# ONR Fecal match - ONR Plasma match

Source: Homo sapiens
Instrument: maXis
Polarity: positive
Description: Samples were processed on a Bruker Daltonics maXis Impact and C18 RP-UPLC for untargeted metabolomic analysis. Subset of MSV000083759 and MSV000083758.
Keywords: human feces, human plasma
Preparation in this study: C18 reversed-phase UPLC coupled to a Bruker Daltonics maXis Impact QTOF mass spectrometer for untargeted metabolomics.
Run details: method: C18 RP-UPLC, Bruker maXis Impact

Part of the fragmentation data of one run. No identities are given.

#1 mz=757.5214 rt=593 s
95.0864; 2
121.0672; 3
145.1020; 2
159.1182; 4
161.1328; 5
164.1051; 3
179.1109; 4
184.0743; 14
184.8885; 2
255.2118; 17
256.2138; 3
537.4644; 4
647.5491; 5
676.5668; 5
677.5718; 5
678.5803; 2
694.5830; 29
695.5823; 14
696.5903; 8
697.5893; 3
736.5864; 7
754.5995; 21
755.4518; 2
755.5448; 6
755.6042; 12
757.5185; 100

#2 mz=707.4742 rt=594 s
184.0738; 49
184.8896; 5
185.0741; 4
197.0774; 5
227.1280; 4
264.2688; 10
423.1978; 8
424.2093; 4
515.5026; 4
519.3828; 4
520.3675; 6
532.5040; 4
533.3864; 6
534.5273; 8
535.5210; 4
538.5228; 7
565.5145; 4
694.5619; 8
704.4910; 15
705.3779; 5
705.4808; 24
705.5603; 4
707.4698; 100

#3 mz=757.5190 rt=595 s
117.0898; 1
133.1062; 1
157.1023; 1
162.1360; 1
165.0923; 2
171.1030; 2
184.0730; 7
184.8872; 1
196.1323; 1
255.0490; 1
255.2120; 7
256.2172; 2
281.1346; 1
389.2521; 1
537.4724; 2
621.4167; 1
647.5434; 2
648.5432; 1
649.5640; 1
676.5673; 2
677.5731; 3
678.5742; 2
694.5789; 12
695.5178; 1
695.5834; 8
696.5217; 1
696.5929; 5
736.5797; 2
737.5976; 2
754.5964; 8
755.4876; 2
755.6027; 5
757.5192; 100

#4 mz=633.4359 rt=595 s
80.9483; 3
177.0533; 8
184.8925; 4
209.0788; 4
211.0932; 5
236.2401; 5
242.8515; 4
250.2534; 8
264.2698; 4
283.2651; 3
284.8124; 5
311.2937; 5
349.1704; 5
477.3549; 12
478.3579; 4
611.4050; 4
615.4182; 4
630.3978; 3
630.4605; 4
630.5970; 6
631.3121; 3
631.4113; 19
631.4517; 20
631.5995; 6
633.4351; 100

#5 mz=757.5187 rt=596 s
135.0810; 1
145.1020; 1
147.0835; 1
147.1178; 1
157.1032; 1
161.1325; 2
179.1068; 1
184.0750; 3
227.1301; 1
255.2092; 3
256.2142; 1
503.3106; 1
533.3878; 1
537.4747; 1
538.4727; 1
539.4810; 1
589.4093; 1
647.5778; 1
648.5425; 1
676.5673; 2
677.5755; 1
678.5728; 1
691.4037; 1
694.5740; 7
695.5824; 5
696.5914; 2
697.5969; 1
736.5852; 1
737.5864; 1
738.6009; 1
754.5930; 4
755.4246; 1
755.4746; 1
755.5123; 2
755.6001; 3
757.5193; 100

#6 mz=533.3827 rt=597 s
165.0907; 1
184.8889; 1
197.0763; 1
249.1098; 1
282.2782; 1
293.1498; 1
473.3855; 1
530.3470; 1
531.3876; 3
533.3828; 100

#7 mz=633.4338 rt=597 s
109.1028; 6
125.0987; 5
153.0913; 4
197.0780; 4
235.1334; 4
250.2550; 12
264.2730; 9
278.2941; 3
283.2660; 4
311.2849; 3
331.1863; 3
333.2043; 6
349.1618; 9
349.1948; 3
350.1518; 3
377.1906; 4
477.3518; 9
617.4259; 3
630.4118; 6
630.5991; 4
631.4240; 27
631.6153; 4
633.4356; 100

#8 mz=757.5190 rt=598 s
149.0961; 1
184.0742; 2
255.2107; 2
256.2141; 1
389.2546; 1
533.3856; 1
539.4733; 1
647.5465; 1
676.5803; 1
677.5740; 1
678.5845; 1
679.4559; 1
694.5754; 4
695.5779; 4
696.5922; 2
697.6014; 1
736.6019; 1
737.5969; 1
754.4843; 1
754.6029; 3
755.4742; 1
755.5289; 1
755.5941; 2
757.5186; 100

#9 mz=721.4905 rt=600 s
153.0924; 2
184.0744; 25
184.8914; 3
191.1025; 2
197.0810; 2
209.0769; 2
211.0917; 4
237.1103; 2
253.1077; 2
264.2693; 2
285.2433; 2
291.2766; 3
308.2973; 3
309.2980; 3
326.3066; 4
415.2873; 4
437.2147; 6
438.2171; 3
459.2545; 2
511.4052; 2
533.3810; 10
534.3876; 5
535.4025; 2
537.4775; 2
546.5337; 2
550.5225; 5
551.5283; 2
685.4407; 2
688.6903; 2
718.4925; 10
718.6365; 5
719.4163; 3
719.5027; 21
719.6422; 2
721.4868; 100

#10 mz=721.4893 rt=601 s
125.0011; 2
125.0955; 3
149.0995; 2
184.0737; 18
185.0765; 4
211.0950; 7
227.1289; 2
264.2688; 3
265.1132; 2
290.2836; 4
306.2758; 2
308.2939; 12
326.3064; 3
415.2823; 4
421.2402; 3
437.2229; 6
511.3987; 3
533.3854; 12
534.3856; 5
546.5261; 3
550.5194; 3
551.5185; 2
552.5370; 2
578.5289; 2
718.4897; 7
718.6381; 6
719.4973; 22
719.6357; 4
721.4890; 100

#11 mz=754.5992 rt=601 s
109.1016; 10
119.0864; 9
161.1348; 9
184.0717; 18
197.0788; 8
245.1377; 8
255.2100; 65
256.2149; 16
341.1570; 9
369.1837; 8
389.2541; 11
415.2862; 9
537.4631; 21
570.5191; 10
647.5338; 21
648.5512; 8
676.5643; 24
677.5687; 14
694.5790; 100
695.5184; 11
695.5809; 64
696.5929; 35
697.5967; 8
736.5933; 11
738.5944; 8
751.4907; 22
752.5133; 15
752.6036; 8
754.6060; 37

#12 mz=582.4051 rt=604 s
181.0820; 6
242.8489; 4
259.1356; 5
280.2661; 4
346.7931; 5
558.0113; 4
579.3420; 6
579.4271; 19
579.5867; 6
579.6614; 14
580.4279; 10
580.6111; 5
582.4019; 100

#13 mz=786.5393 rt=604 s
123.0505; 5
148.0034; 11
151.0753; 6
184.0741; 22
187.0373; 5
284.8191; 8
417.2457; 5
486.2692; 30
487.2669; 12
488.2838; 6
504.2780; 9
508.2519; 7
617.4324; 8
757.5106; 5
783.4987; 6
783.5524; 10
784.5143; 9
784.6037; 5
786.5390; 100

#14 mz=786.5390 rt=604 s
148.0037; 9
175.0320; 3
184.0739; 10
187.0372; 6
284.8204; 3
342.7711; 4
447.2906; 3
485.2838; 3
486.2654; 18
487.2664; 4
488.2820; 4
504.2711; 7
508.2430; 4
783.4194; 3
783.4922; 6
783.5551; 5
784.5497; 3
786.5366; 100

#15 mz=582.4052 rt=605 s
172.0154; 3
211.0955; 3
231.0957; 4
284.8189; 5
323.1803; 3
546.5295; 4
558.0187; 8
579.3539; 8
579.4234; 14
579.6688; 13
580.4199; 9
580.6021; 4
580.6782; 3
582.4026; 100

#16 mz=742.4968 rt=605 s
115.0775; 5
179.1060; 5
184.0730; 7
255.1200; 4
308.2977; 11
465.2812; 4
563.3821; 4
572.5060; 7
679.4760; 6
719.9995; 5
739.4615; 7
739.5935; 6
740.4679; 6
740.5702; 9
740.6387; 7
742.4974; 100

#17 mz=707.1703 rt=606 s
73.0461; 1
95.0854; 2
184.0735; 15
184.8847; 2
193.0833; 2
195.0065; 1
221.0859; 2
223.0625; 4
225.0605; 3
242.8444; 1
268.9980; 1
300.0593; 2
301.0623; 3
341.0177; 1
355.0753; 2
356.0735; 4
357.0685; 4
358.0673; 1
361.0232; 2
373.1033; 2
419.1998; 1
419.2371; 2
429.0941; 2
447.1165; 2
514.4960; 3
534.5268; 3
566.5309; 2
605.4170; 1
649.4373; 1
703.4783; 4
703.5532; 3
704.4893; 4
704.5949; 2
705.4866; 7
705.6005; 2
707.1679; 100

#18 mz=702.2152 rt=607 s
123.0433; 6
140.0689; 6
184.0752; 32
195.0046; 10
223.0657; 29
224.0712; 8
225.0389; 8
264.2666; 7
281.0512; 12
285.0103; 15
286.0097; 8
297.0834; 12
299.0618; 32
300.0571; 12
300.2874; 8
341.0212; 15
342.7740; 7
355.0708; 100
356.0736; 33
357.0684; 10
359.0286; 21
360.0309; 12
361.0284; 7
371.1012; 21
372.1021; 11
417.2344; 10
419.2428; 10
429.0912; 27
430.0941; 19
431.0917; 9
432.0833; 7
445.1183; 6
477.3581; 6
699.4786; 17
699.5456; 17
700.4832; 10

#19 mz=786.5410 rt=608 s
80.9478; 1
123.0417; 1
148.0029; 2
179.1046; 1
184.0738; 2
187.0387; 1
447.2954; 1
477.3564; 1
486.2675; 3
487.2709; 1
488.2845; 1
504.2754; 2
505.3406; 1
563.3741; 1
715.4820; 1
783.5377; 1
783.6014; 1
784.5368; 1
786.5397; 100

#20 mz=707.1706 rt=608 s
123.0436; 3
149.0455; 3
167.0637; 3
184.0724; 24
191.1069; 2
215.1831; 2
223.0656; 2
225.0468; 4
265.2838; 3
295.1587; 3
299.0637; 2
342.0192; 2
355.0642; 3
356.0699; 4
357.0721; 5
359.0374; 3
419.2437; 3
447.1190; 2
534.5211; 3
565.5234; 3
703.4493; 3
703.5041; 5
704.4858; 7
704.5380; 3
704.6138; 3
705.4893; 15
707.1697; 100

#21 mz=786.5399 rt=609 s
123.0391; 1
148.0034; 1
184.0759; 1
486.2684; 2
487.2780; 1
504.2661; 1
505.2852; 1
621.4258; 1
679.4621; 1
783.5430; 1
786.5391; 100

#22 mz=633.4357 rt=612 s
211.0910; 6
221.1189; 7
223.0953; 7
250.2518; 18
264.2696; 9
279.1190; 6
283.2623; 6
357.0675; 6
371.1653; 6
505.3850; 6
630.4733; 12
630.6060; 6
631.3354; 6
631.4193; 28
633.4358; 100

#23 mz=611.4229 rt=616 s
80.9497; 4
123.0430; 7
181.0814; 4
184.8899; 5
193.0814; 4
255.2362; 4
279.1268; 4
283.2617; 4
344.7698; 4
608.4259; 4
609.3132; 4
609.4052; 5
609.4937; 6
611.4227; 100

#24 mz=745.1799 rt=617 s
80.9477; 6
123.0420; 6
147.1170; 6
184.0735; 12
184.8906; 5
190.9016; 5
195.0021; 6
233.1161; 7
342.7727; 6
409.2519; 6
431.2763; 5
464.2861; 22
572.5056; 7
741.5261; 5
741.6237; 5
742.5046; 10
743.4752; 13
743.5292; 13
743.6006; 6
745.1775; 100

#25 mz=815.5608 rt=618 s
123.0441; 1
233.1719; 1
284.8177; 1
365.1346; 1
389.2480; 2
552.5337; 4
812.5341; 3
813.5722; 7
815.5613; 100

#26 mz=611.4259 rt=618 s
123.0405; 5
137.0591; 5
139.0732; 4
181.0829; 5
184.8868; 4
283.2644; 6
333.1559; 3
355.0692; 4
608.4575; 4
609.3206; 5
609.4684; 4
609.5184; 4
611.4242; 100

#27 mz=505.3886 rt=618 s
123.0424; 4
127.0732; 4
165.0883; 4
184.8891; 9
447.2785; 3
502.3852; 7
503.2875; 5
503.3510; 10
503.4032; 7
505.3878; 100

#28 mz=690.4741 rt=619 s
184.8905; 3
190.9054; 4
195.0026; 4
195.0973; 3
223.0941; 4
255.1197; 3
280.2663; 3
308.3059; 3
477.3069; 3
520.5090; 3
552.5349; 3
687.3621; 4
687.4861; 7
687.5384; 6
688.4429; 4
688.4815; 7
690.4749; 100

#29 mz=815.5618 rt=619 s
117.0913; 1
123.0402; 1
186.1237; 1
193.0896; 1
211.0944; 1
389.2498; 1
552.5393; 1
553.5377; 1
812.5427; 1
813.5103; 1
813.5871; 1
815.5596; 100

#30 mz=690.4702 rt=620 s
157.1221; 3
184.8886; 3
189.1645; 2
190.9023; 6
280.2608; 4
285.2602; 2
308.2928; 3
347.2285; 2
432.2443; 3
463.3559; 6
522.5229; 4
552.5319; 3
687.4449; 4
687.4998; 7
688.4926; 9
688.5632; 3
690.4716; 100

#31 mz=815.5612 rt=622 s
813.5571; 1
815.5604; 100

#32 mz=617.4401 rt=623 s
290.9308; 4
331.9546; 11
333.1677; 11
351.9622; 7
391.9769; 6
393.9719; 17
395.9685; 4
411.9830; 5
413.9771; 12
415.9730; 12
455.9891; 21
457.9828; 5
475.9928; 21
477.9890; 41
540.0073; 96
558.0158; 35
615.4267; 7
617.4397; 100

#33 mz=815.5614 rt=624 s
813.5470; 1
813.6020; 1
815.5607; 100

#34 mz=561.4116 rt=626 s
123.0432; 6
184.8863; 7
281.2970; 4
282.2795; 12
299.3055; 7
309.3328; 4
310.3114; 17
559.3891; 13
559.4209; 12
559.5174; 14
561.4123; 100

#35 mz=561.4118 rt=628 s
80.9459; 3
173.1332; 3
275.1213; 5
282.2781; 12
291.1581; 3
299.3040; 4
310.3114; 13
327.3385; 4
559.3876; 14
559.4194; 10
559.5203; 14
561.4120; 100

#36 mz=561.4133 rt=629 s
80.9492; 2
184.8893; 3
253.1411; 2
275.1247; 2
282.2763; 4
299.3080; 4
310.3130; 9
559.3902; 11
559.4749; 2
559.5276; 5
561.4119; 100

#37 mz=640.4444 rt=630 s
97.1022; 4
137.0576; 3
183.0621; 3
211.0972; 3
271.1146; 3
283.2625; 14
284.8176; 4
311.2976; 11
385.1989; 3
386.2053; 3
411.3618; 3
637.4335; 4
638.6185; 3
640.4443; 100

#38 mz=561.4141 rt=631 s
237.1083; 3
275.1255; 4
282.2804; 7
309.3291; 3
310.3117; 11
327.3358; 3
409.2490; 3
514.4224; 3
558.4955; 4
559.4023; 9
559.4373; 7
559.5173; 7
561.4128; 100

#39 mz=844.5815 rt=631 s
115.0772; 1
123.0431; 1
175.1351; 2
505.3356; 1
621.4202; 1
679.4589; 2
841.5628; 1
844.5807; 100

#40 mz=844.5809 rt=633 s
115.0743; 1
190.8986; 1
216.9210; 1
279.1226; 1
447.2965; 1
737.5057; 1
841.5483; 1
842.5703; 1
843.0668; 1
844.5815; 100
